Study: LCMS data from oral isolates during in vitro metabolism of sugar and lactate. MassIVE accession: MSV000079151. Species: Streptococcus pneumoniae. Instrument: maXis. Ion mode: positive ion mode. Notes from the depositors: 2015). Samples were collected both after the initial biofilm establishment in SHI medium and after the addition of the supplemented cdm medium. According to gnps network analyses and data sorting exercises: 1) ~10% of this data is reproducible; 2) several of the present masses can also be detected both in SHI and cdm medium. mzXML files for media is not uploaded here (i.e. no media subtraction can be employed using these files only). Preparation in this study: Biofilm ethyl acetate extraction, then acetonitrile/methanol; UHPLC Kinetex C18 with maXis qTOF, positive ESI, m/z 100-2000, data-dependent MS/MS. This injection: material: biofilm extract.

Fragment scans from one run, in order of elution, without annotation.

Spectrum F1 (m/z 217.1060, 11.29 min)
-----
217.105 : 100
214.146 : 9
203.112 : 11
193.134 : 10
192.112 : 8
191.097 : 10
187.121 : 8
183.999 : 9
182.101 : 8
165.070 : 9
164.994 : 8
159.079 : 8
144.083 : 10
129.068 : 8
-----

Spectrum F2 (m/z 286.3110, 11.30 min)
-----
286.309 : 100
284.338 : 10
284.207 : 13
282.167 : 13
269.228 : 11
246.033 : 13
215.193 : 11
185.132 : 10
177.166 : 12
175.143 : 11
162.101 : 10
159.111 : 10
133.098 : 11
131.088 : 11
-----

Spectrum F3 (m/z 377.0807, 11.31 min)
-----
377.079 : 100
375.304 : 9
363.919 : 8
358.310 : 7
337.700 : 7
265.074 : 7
249.935 : 7
239.238 : 7
238.094 : 9
217.195 : 9
207.065 : 7
134.095 : 7
131.082 : 10
128.141 : 7
-----

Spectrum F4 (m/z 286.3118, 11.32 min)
-----
286.309 : 100
269.306 : 10
252.234 : 9
227.038 : 8
224.130 : 10
212.153 : 9
187.166 : 10
169.099 : 9
168.086 : 9
145.121 : 9
145.097 : 8
141.960 : 10
116.065 : 9
111.072 : 12
-----

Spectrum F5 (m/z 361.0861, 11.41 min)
-----
361.085 : 18
343.260 : 6
328.735 : 4
184.072 : 11
174.118 : 5
173.117 : 8
172.148 : 4
172.115 : 100
166.064 : 5
125.006 : 5
123.115 : 5
118.050 : 4
117.053 : 5
116.052 : 31
-----

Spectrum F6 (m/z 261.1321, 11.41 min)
-----
261.132 : 100
259.280 : 4
259.203 : 7
259.142 : 5
258.268 : 8
237.910 : 7
222.178 : 6
219.082 : 8
210.132 : 8
207.093 : 3
203.143 : 6
160.084 : 11
138.962 : 8
-----

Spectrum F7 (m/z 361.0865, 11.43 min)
-----
361.082 : 7
317.176 : 4
184.074 : 5
173.120 : 14
172.116 : 100
116.052 : 36
-----

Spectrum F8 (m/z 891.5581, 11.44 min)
-----
756.764 : 11
684.357 : 12
555.467 : 10
554.918 : 10
554.459 : 21
553.775 : 10
553.458 : 44
552.394 : 9
363.090 : 21
362.091 : 32
361.084 : 70
182.031 : 9
172.115 : 100
116.054 : 11
-----

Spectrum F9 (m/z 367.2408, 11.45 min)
-----
367.238 : 100
365.134 : 13
347.273 : 5
342.144 : 5
327.222 : 11
325.213 : 7
310.218 : 6
309.217 : 8
279.859 : 5
180.138 : 5
172.115 : 7
145.014 : 5
127.059 : 5
119.086 : 9
-----

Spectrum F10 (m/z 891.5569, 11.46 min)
-----
758.808 : 9
666.123 : 10
632.208 : 10
554.462 : 38
553.460 : 53
392.268 : 12
375.167 : 9
362.088 : 25
361.083 : 91
248.882 : 10
184.072 : 18
173.118 : 26
172.114 : 100
116.053 : 10
-----

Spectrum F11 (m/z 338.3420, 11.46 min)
-----
336.265 : 10
326.721 : 9
297.227 : 9
295.199 : 8
281.923 : 7
265.272 : 9
218.873 : 10
185.156 : 9
173.117 : 39
172.116 : 100
159.114 : 9
117.057 : 7
116.052 : 58
109.101 : 11
-----

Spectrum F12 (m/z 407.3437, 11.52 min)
-----
407.341 : 100
398.330 : 6
377.316 : 4
367.261 : 4
344.744 : 4
341.241 : 4
339.229 : 5
333.355 : 4
331.269 : 4
299.209 : 4
264.267 : 4
184.071 : 15
183.090 : 7
182.083 : 10
-----

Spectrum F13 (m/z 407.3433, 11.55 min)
-----
407.340 : 100
368.669 : 4
364.257 : 8
363.297 : 4
342.276 : 4
279.200 : 5
266.282 : 5
264.271 : 6
185.071 : 7
184.073 : 19
182.081 : 8
160.964 : 4
147.118 : 4
119.088 : 4
-----

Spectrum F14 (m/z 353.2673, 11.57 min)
-----
353.267 : 100
351.241 : 14
350.238 : 13
337.313 : 12
335.290 : 21
334.324 : 14
331.294 : 13
314.273 : 14
313.197 : 15
308.674 : 16
250.898 : 12
215.036 : 14
184.074 : 16
121.099 : 13
-----

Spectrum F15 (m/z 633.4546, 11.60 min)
-----
633.456 : 100
619.171 : 13
585.270 : 13
549.157 : 13
475.257 : 13
353.239 : 13
325.208 : 12
320.114 : 15
314.057 : 14
302.139 : 13
239.179 : 17
223.172 : 14
208.887 : 12
150.127 : 16
-----

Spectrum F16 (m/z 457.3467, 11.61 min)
-----
457.344 : 100
450.734 : 13
446.313 : 12
440.329 : 12
417.279 : 15
416.230 : 12
415.235 : 12
412.782 : 11
385.189 : 12
373.042 : 13
339.964 : 12
293.229 : 11
203.149 : 13
151.151 : 14
-----

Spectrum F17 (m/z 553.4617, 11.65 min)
-----
553.460 : 100
511.337 : 12
497.371 : 10
478.342 : 10
385.318 : 10
373.205 : 11
351.219 : 10
351.062 : 11
307.092 : 12
294.184 : 14
229.209 : 12
226.954 : 12
188.959 : 12
162.945 : 11
-----

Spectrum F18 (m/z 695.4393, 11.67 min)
-----
693.422 : 10
693.377 : 16
675.442 : 10
652.901 : 11
594.347 : 11
369.238 : 14
368.198 : 15
367.195 : 100
351.221 : 16
321.226 : 10
285.214 : 10
242.280 : 10
221.957 : 10
144.076 : 12
-----

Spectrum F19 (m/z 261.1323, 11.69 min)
-----
261.130 : 100
259.271 : 5
259.235 : 4
259.201 : 19
246.124 : 6
245.110 : 7
243.089 : 7
219.896 : 6
201.162 : 5
180.090 : 7
158.101 : 5
-----

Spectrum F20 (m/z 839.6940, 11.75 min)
-----
837.629 : 11
836.684 : 14
835.643 : 17
835.588 : 12
570.758 : 12
555.461 : 25
554.464 : 76
553.458 : 100
456.890 : 11
311.126 : 12
309.235 : 11
309.214 : 14
184.073 : 45
128.060 : 11
-----

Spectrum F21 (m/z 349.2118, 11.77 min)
-----
349.209 : 89
347.295 : 6
328.232 : 5
327.229 : 25
311.229 : 5
310.223 : 22
309.218 : 100
306.959 : 4
304.232 : 4
285.023 : 5
283.201 : 4
167.993 : 4
147.082 : 5
108.091 : 5
-----

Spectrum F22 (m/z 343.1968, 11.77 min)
-----
343.193 : 100
341.213 : 11
323.183 : 12
305.255 : 18
287.249 : 12
251.092 : 13
250.249 : 11
223.068 : 11
203.064 : 11
194.059 : 13
184.075 : 12
173.100 : 11
154.026 : 12
91.052 : 14
-----

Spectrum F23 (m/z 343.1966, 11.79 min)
-----
343.192 : 100
313.180 : 15
305.245 : 14
287.239 : 13
233.081 : 13
223.064 : 12
191.066 : 13
183.036 : 12
167.037 : 12
149.099 : 13
145.033 : 12
115.055 : 13
105.002 : 23
96.093 : 12
-----

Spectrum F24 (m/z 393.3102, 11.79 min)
-----
393.306 : 100
391.342 : 4
391.299 : 4
390.302 : 4
365.188 : 3
337.272 : 5
327.231 : 3
319.000 : 3
282.277 : 9
228.212 : 3
226.214 : 6
200.970 : 4
184.069 : 4
104.997 : 4
-----

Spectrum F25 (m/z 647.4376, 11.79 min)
-----
647.433 : 11
645.434 : 14
645.007 : 20
644.010 : 28
468.948 : 10
401.147 : 9
377.719 : 10
362.208 : 10
361.207 : 28
349.209 : 12
344.194 : 33
343.194 : 100
342.103 : 15
327.218 : 15
-----

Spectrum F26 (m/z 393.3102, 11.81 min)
-----
393.307 : 100
391.173 : 6
358.017 : 6
345.200 : 6
343.182 : 5
339.685 : 6
287.187 : 7
281.184 : 6
270.283 : 6
258.985 : 6
226.211 : 6
213.111 : 6
140.114 : 5
126.090 : 5
-----

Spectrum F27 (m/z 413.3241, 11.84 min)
-----
413.322 : 100
391.074 : 16
380.672 : 14
369.150 : 12
368.936 : 11
343.190 : 14
337.203 : 18
248.063 : 14
227.196 : 31
217.162 : 13
213.239 : 12
212.244 : 14
200.147 : 11
129.986 : 12
-----

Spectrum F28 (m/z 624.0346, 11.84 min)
-----
622.029 : 100
558.016 : 4
540.002 : 11
477.987 : 7
475.993 : 4
413.980 : 3
393.971 : 7
-----

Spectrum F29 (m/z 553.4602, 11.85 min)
-----
553.458 : 100
551.630 : 11
551.394 : 11
551.363 : 18
550.624 : 14
525.306 : 11
376.973 : 9
325.219 : 12
319.185 : 10
308.254 : 12
297.260 : 10
267.184 : 12
262.930 : 13
255.210 : 10
-----

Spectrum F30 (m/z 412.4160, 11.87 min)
-----
412.413 : 100
407.224 : 8
337.265 : 8
337.199 : 19
325.213 : 11
323.180 : 17
319.192 : 11
315.233 : 11
230.246 : 11
227.202 : 19
212.236 : 17
151.128 : 8
133.989 : 10
123.118 : 8
-----
